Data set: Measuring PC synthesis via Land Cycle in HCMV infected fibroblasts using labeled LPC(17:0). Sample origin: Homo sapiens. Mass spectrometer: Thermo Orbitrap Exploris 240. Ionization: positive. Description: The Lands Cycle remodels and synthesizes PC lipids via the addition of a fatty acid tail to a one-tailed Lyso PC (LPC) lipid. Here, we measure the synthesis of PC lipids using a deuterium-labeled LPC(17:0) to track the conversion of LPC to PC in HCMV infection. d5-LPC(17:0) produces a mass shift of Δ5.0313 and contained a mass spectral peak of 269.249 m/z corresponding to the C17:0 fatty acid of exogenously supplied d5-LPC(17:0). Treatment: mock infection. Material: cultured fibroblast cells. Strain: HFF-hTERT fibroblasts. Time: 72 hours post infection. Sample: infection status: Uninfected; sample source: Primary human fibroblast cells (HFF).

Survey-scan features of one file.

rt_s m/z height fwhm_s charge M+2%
91 775.6357 5.3e4 11 - -
91 504.6291 9.0e4 18 - -
91 802.4813 8.6e4 11 - -
91 822.3769 8.6e4 9 1 -
91 1351.9925 7.1e4 11 - -
91 1359.9812 7.1e4 11 - -
91 986.2680 7.1e4 14 - -
91 1335.0560 7.0e4 9 - -
91 934.3000 6.9e4 10 - -
91 805.4400 6.9e4 13 - -
91 522.6001 6.6e4 22 - -
91 797.5265 6.6e4 12 - -
91 794.5679 6.3e4 16 - -
91 1052.2149 5.5e4 12 - -
91 521.1722 5.0e4 13 - -
92 812.3924 1.9e5 12 - -
92 818.3836 1.6e5 12 - -
92 990.2619 1.4e5 8 - -
92 1004.2388 1.1e5 13 - -
92 992.2594 1.1e5 9 - -
92 1340.0126 1.0e5 9 - -
92 807.4369 9.9e4 12 - -
92 1008.2330 9.7e4 7 - -
92 799.5232 8.7e4 11 - -
92 388.7120 8.6e4 12 - -
92 825.4083 8.2e4 15 - -
92 801.5206 7.9e4 10 - -
92 776.5967 7.7e4 10 - -
92 335.1059 7.7e4 7 - -
92 698.4726 6.9e4 16 - -
92 1337.0535 5.9e4 10 - -
92 756.4309 5.4e4 12 - -
92 886.3244 5.3e4 17 - -
92 444.6735 5.3e4 18 - -
92 1164.1375 4.9e4 12 - -
93 816.3865 2.1e5 14 - -
93 830.3635 2.0e5 17 1 80
93 932.3029 1.3e5 9 - -
93 804.4783 1.2e5 12 - -
93 1355.9864 1.1e5 11 - -
93 930.3062 1.1e5 10 - -
93 640.5143 1.1e5 8 - -
93 638.5172 9.8e4 16 - -
93 1353.9896 9.8e4 11 - -
93 1357.9834 9.4e4 9 - -
93 890.3189 9.3e4 9 - -
93 823.4109 9.3e4 20 - -
93 620.5461 8.6e4 10 - -
93 582.5558 8.3e4 10 - -
93 209.1172 8.1e4 34 - -
93 870.3510 8.0e4 8 - -
93 820.3805 7.8e4 16 - -
93 948.2773 7.6e4 9 - -
93 1046.2237 7.4e4 12 - -
93 580.5586 7.3e4 25 - -
93 1048.2204 7.3e4 11 - -
93 994.2562 7.3e4 8 - -
93 1062.1979 7.1e4 10 - -
93 928.3088 6.7e4 13 - -
93 1166.1342 6.3e4 8 - -
93 1363.9733 6.1e4 10 - -
93 822.4496 6.0e4 12 - -
93 808.4727 5.5e4 11 - -
93 944.2830 5.3e4 14 - -
93 892.3156 5.3e4 7 - -
93 373.0618 4.9e4 7 - -
94 1006.2359 1.6e5 10 - -
94 828.3665 1.5e5 18 - -
94 809.4341 1.4e5 10 - -
94 946.2806 9.4e4 16 - -
94 1371.9612 8.5e4 11 - -
94 566.5818 8.3e4 14 - -
94 826.3692 8.1e4 17 - -
94 1022.2101 7.8e4 18 - -
94 1375.9548 7.0e4 12 - -
94 636.5201 6.5e4 20 - -
94 820.4525 6.2e4 16 - -
94 1064.1949 6.0e4 18 - -
94 818.4554 5.8e4 16 - -
94 770.4077 5.2e4 7 - -
94 685.2837 5.1e4 17 - -
94 1353.0281 5.1e4 10 - -
94 1367.9672 4.9e4 9 - -
94 712.4494 4.9e4 7 - -
95 447.1285 2.0e5 29 1 -
95 1373.9575 8.8e4 12 - -
95 888.3216 8.1e4 12 - -
95 696.4753 7.2e4 11 - -
95 652.4942 5.6e4 15 - -
95 1124.1504 5.3e4 11 - -
95 277.0682 5.3e4 16 - -
95 996.2525 5.0e4 9 - -
95 1082.1665 4.9e4 12 - -
95 425.0842 2.2e5 33 - -
95 403.1024 1.8e5 26 - -
95 441.0582 1.3e5 16 1 -
95 215.1253 1.2e5 14 - -
95 1369.9638 9.6e4 11 - -
95 824.3735 7.3e4 9 - -
95 642.5115 6.2e4 21 - -
